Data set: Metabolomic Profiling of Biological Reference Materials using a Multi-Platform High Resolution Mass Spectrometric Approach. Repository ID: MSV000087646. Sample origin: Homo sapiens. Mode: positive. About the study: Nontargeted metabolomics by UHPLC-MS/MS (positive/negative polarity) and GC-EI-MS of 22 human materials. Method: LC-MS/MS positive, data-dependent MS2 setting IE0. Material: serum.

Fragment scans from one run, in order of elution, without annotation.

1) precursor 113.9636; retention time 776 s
[113.9635, 8] [108.9583, 12] [93.0366, 3] [92.0525, 3] [91.0573, 100] [91.0010, 3] [90.9476, 44] [86.0714, 5]
[86.0600, 3] [80.0344, 11] [73.0468, 25] [72.9371, 71] [72.0808, 15] [71.0292, 22] [55.0545, 3]

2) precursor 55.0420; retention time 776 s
[55.0420, 100] [53.0389, 81] [53.0025, 32] [51.0233, 3]

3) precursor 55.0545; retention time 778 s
[55.0545, 100] [53.0389, 35] [53.0025, 17] [51.0232, 2]

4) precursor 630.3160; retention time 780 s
[630.3145, 13] [184.0733, 100] [104.1069, 16] [86.0966, 3]

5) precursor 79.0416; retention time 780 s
[79.0416, 100] [76.5149, 1] [73.0284, 1] [71.0128, 2] [64.0181, 1] [56.9650, 4] [55.0182, 17] [54.0104, 2]
[53.9978, 2] [53.0389, 1] [53.0025, 47] [52.0311, 9] [52.0186, 2] [51.0232, 1] [50.0154, 1]

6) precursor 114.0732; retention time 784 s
[108.9583, 14] [91.0573, 100] [90.9476, 55] [86.0711, 5] [80.0345, 4] [73.0468, 24] [72.9371, 86] [72.0808, 13]
[71.0291, 12] [68.0497, 3] [55.0546, 2]

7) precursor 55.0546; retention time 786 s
[55.0546, 100] [53.0389, 34] [53.0026, 17] [51.0232, 1]

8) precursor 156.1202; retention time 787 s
[133.1043, 40] [132.9761, 6] [131.9744, 6] [128.0894, 2] [123.0840, 3] [121.0678, 3] [114.9649, 8] [113.9635, 11]
[105.0730, 100] [93.0365, 5] [90.9476, 5] [87.0626, 2] [81.0002, 2] [77.0416, 9] [73.9375, 3] [72.9371, 7]

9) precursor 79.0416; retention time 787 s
[79.0416, 100] [71.0128, 3] [64.0182, 1] [56.9651, 2] [55.0181, 17] [54.0103, 4] [53.0389, 1] [53.0026, 46]
[52.0311, 9] [52.0185, 1] [51.0232, 2] [50.0154, 1]

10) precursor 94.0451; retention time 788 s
[92.0792, 3] [92.0523, 9] [80.0343, 55] [71.0291, 100] [62.0240, 3] [53.0389, 6]

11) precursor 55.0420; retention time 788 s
[55.0420, 100] [53.0389, 70] [53.0026, 31] [51.0233, 4]

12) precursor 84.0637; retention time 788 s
[56.0498, 100] [53.0026, 8]

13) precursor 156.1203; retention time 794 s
[147.1198, 2] [133.1043, 40] [132.9762, 8] [131.9742, 9] [128.0891, 2] [123.0836, 4] [121.0678, 3] [114.9649, 8]
[113.9635, 11] [105.0730, 100] [93.0367, 5] [92.0807, 2] [91.9481, 2] [90.9477, 4] [87.0624, 2] [77.0417, 9]
[73.9375, 4] [72.9371, 9]

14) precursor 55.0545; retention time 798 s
[55.0546, 100] [53.0390, 41] [53.0026, 18] [52.0437, 1]

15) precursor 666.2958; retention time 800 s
[666.2933, 19] [648.2734, 2] [630.3185, 2] [184.0733, 100] [104.1069, 39] [86.0963, 4]

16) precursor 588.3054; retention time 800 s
[588.3056, 29] [570.2951, 5] [552.3307, 2] [534.3182, 3] [184.0732, 100] [104.1069, 58] [86.0963, 5]

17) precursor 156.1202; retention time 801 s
[133.1043, 37] [132.9755, 9] [131.9741, 7] [128.0887, 2] [123.0835, 3] [121.0678, 4] [115.0936, 2] [114.9656, 11]
[113.9636, 12] [105.0730, 100] [93.0366, 5] [91.9481, 3] [90.9475, 5] [87.0623, 2] [77.0417, 10] [73.9375, 3]
[72.9371, 8]

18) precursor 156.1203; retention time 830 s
[133.1043, 35] [123.0834, 3] [121.0679, 3] [115.0936, 2] [105.0730, 100] [93.0366, 5] [87.0624, 3] [77.0417, 10]

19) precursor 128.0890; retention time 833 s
[128.0889, 9] [123.0836, 3] [121.0680, 3] [111.0916, 3] [105.0730, 100] [96.9952, 6] [95.0520, 2] [93.0367, 33]
[87.0624, 3] [81.0003, 16] [79.0210, 4] [77.0417, 90] [75.0261, 6] [62.9899, 10] [61.0107, 2] [59.0313, 6]

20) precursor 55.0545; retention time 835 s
[55.0545, 100] [53.0389, 37] [53.0026, 14] [51.0234, 2]

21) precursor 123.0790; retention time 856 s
[82.0527, 100] [81.0699, 33] [72.9372, 38]

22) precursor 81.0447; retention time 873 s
[81.0447, 51] [79.0542, 10] [59.9491, 3] [54.0342, 100]

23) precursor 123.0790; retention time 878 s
[82.0656, 15] [82.0525, 100] [81.0696, 19]

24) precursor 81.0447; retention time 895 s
[81.0448, 58] [79.0542, 18] [54.0342, 100] [53.0390, 7]

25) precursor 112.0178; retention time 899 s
[110.0254, 10] [107.0124, 12] [98.0072, 100] [89.0017, 72] [56.9674, 5] [55.0545, 6]

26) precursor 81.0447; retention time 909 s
[81.0448, 52] [79.0543, 8] [67.0597, 2] [54.0342, 100] [53.0391, 2]

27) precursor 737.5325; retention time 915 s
[737.5396, 10] [554.4687, 16] [184.0733, 100] [86.0966, 4]

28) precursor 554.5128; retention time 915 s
[554.5182, 100] [536.5026, 19] [435.7101, 5] [340.2839, 8] [316.2838, 34] [298.2737, 90] [280.2634, 80] [262.2530, 8]
[251.2359, 9] [250.2528, 8] [242.2478, 19] [239.2360, 5] [238.2531, 6] [184.0732, 11] [102.0549, 14] [95.0855, 7]
[90.0553, 5] [84.0444, 19] [81.0698, 5] [72.0444, 5] [60.0446, 64] [57.0701, 5]

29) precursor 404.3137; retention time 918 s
[404.3157, 30] [358.3100, 100] [340.2976, 2] [184.0732, 13] [120.0811, 4]

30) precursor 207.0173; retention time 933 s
[184.0015, 38] [165.9906, 16] [158.0112, 6] [156.9906, 6] [142.9750, 5] [138.9798, 2] [133.9747, 50] [116.9720, 3]
[115.9640, 100]

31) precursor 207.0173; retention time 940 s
[207.0169, 3] [184.0015, 35] [165.9909, 9] [158.0107, 3] [156.9909, 7] [142.9748, 2] [133.9745, 47] [115.9640, 100]

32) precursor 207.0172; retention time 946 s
[184.0015, 31] [165.9912, 13] [158.0107, 5] [156.9903, 6] [133.9746, 47] [116.9717, 3] [115.9640, 100] [92.0809, 2]

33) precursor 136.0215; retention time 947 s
[136.0215, 100] [119.0066, 2] [96.0681, 2] [95.0604, 4] [91.0539, 2] [86.0708, 2] [85.9397, 1] [68.0967, 1]
[54.0339, 1] [50.9859, 1]

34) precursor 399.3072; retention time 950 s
[399.3084, 100] [353.3603, 43] [353.3157, 2] [352.3567, 1] [184.0883, 1] [184.0733, 6]

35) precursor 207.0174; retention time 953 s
[184.0016, 35] [165.9910, 10] [158.0108, 2] [156.9909, 6] [138.9797, 3] [133.9747, 40] [116.9725, 3] [115.9640, 100]

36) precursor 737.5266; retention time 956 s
[554.4697, 15] [184.0733, 100] [86.0964, 4]

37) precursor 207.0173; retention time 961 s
[184.0016, 31] [165.9909, 13] [158.0111, 4] [156.9909, 4] [142.9747, 3] [133.9746, 43] [115.9641, 100]

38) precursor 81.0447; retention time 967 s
[81.0448, 57] [79.0541, 4] [54.0342, 100] [53.0390, 2]

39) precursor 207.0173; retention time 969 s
[184.0014, 33] [165.9909, 11] [158.0112, 4] [156.9905, 5] [133.9746, 40] [116.9720, 3] [115.9640, 100]

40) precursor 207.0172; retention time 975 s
[184.0016, 35] [165.9908, 15] [158.0108, 3] [156.9906, 8] [142.9750, 5] [133.9746, 45] [115.9640, 100]

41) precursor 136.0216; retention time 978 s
[136.0216, 100] [127.0786, 2] [111.0742, 2] [109.0758, 4] [105.0260, 2] [98.9345, 1] [96.0684, 2] [95.0604, 2]
[91.0540, 2] [65.0387, 2] [59.9536, 1] [54.0343, 2]

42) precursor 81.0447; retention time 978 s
[81.0449, 38] [54.0342, 100]

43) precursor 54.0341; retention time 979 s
[54.0341, 100] [52.0184, 11]

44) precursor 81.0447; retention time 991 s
[81.0454, 100] [79.0541, 34] [73.0143, 15] [54.0342, 99]

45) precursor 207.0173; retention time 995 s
[184.0016, 30] [165.9909, 13] [158.0113, 3] [156.9910, 6] [142.9753, 2] [138.9799, 2] [133.9746, 41] [115.9640, 100]

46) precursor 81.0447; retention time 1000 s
[81.0450, 57] [79.0541, 7] [54.0342, 100]

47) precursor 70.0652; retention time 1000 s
[70.0652, 100] [52.9663, 3]

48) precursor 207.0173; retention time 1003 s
[184.0016, 31] [165.9907, 13] [158.0111, 4] [156.9906, 6] [142.9751, 3] [133.9746, 43] [115.9640, 100]

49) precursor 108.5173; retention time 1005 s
[86.0063, 100] [68.0498, 74] [67.0289, 55]

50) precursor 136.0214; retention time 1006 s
[136.0215, 100] [95.0602, 4] [68.0494, 2]

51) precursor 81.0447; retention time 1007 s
[81.0450, 50] [79.0542, 5] [54.0342, 100] [53.0387, 3]

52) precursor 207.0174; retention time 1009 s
[184.0017, 33] [165.9909, 11] [158.0110, 3] [156.9906, 5] [142.9750, 2] [133.9747, 47] [115.9640, 100]

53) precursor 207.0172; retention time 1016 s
[184.0014, 33] [165.9911, 13] [158.0112, 2] [156.9910, 6] [133.9746, 43] [116.9718, 3] [115.9640, 100]

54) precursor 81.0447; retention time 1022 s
[81.0448, 51] [79.0541, 6] [54.0342, 100] [53.0387, 2]

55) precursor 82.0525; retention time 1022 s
[82.0525, 51] [68.9201, 13] [67.0419, 52] [55.0375, 100] [54.0342, 48]

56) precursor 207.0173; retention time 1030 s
[184.0016, 30] [165.9909, 11] [158.0114, 3] [156.9905, 6] [142.9757, 2] [138.9799, 3] [133.9747, 42] [116.9716, 3]
[115.9640, 100]

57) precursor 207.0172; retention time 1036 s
[184.0016, 35] [165.9911, 11] [158.0103, 3] [156.9909, 6] [133.9746, 43] [116.9717, 3] [115.9640, 100]

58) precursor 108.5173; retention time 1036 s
[91.0911, 37] [86.0065, 74] [82.0652, 70] [68.0496, 100] [67.0543, 47] [67.0290, 41] [60.0417, 35]

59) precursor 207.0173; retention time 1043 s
[184.0017, 29] [165.9908, 11] [158.0110, 5] [156.9906, 5] [142.9749, 2] [138.9798, 3] [133.9746, 43] [116.9715, 3]
[115.9641, 100]

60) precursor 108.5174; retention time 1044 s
[86.0061, 100] [68.0498, 62] [67.0293, 100]

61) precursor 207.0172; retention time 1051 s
[184.0734, 2] [184.0016, 35] [165.9913, 12] [158.0109, 4] [156.9908, 3] [142.9755, 4] [133.9746, 44] [116.9721, 3]
[115.9640, 100]

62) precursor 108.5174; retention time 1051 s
[86.0065, 100]

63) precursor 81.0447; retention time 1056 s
[81.0452, 48] [79.0542, 10] [54.0342, 100]
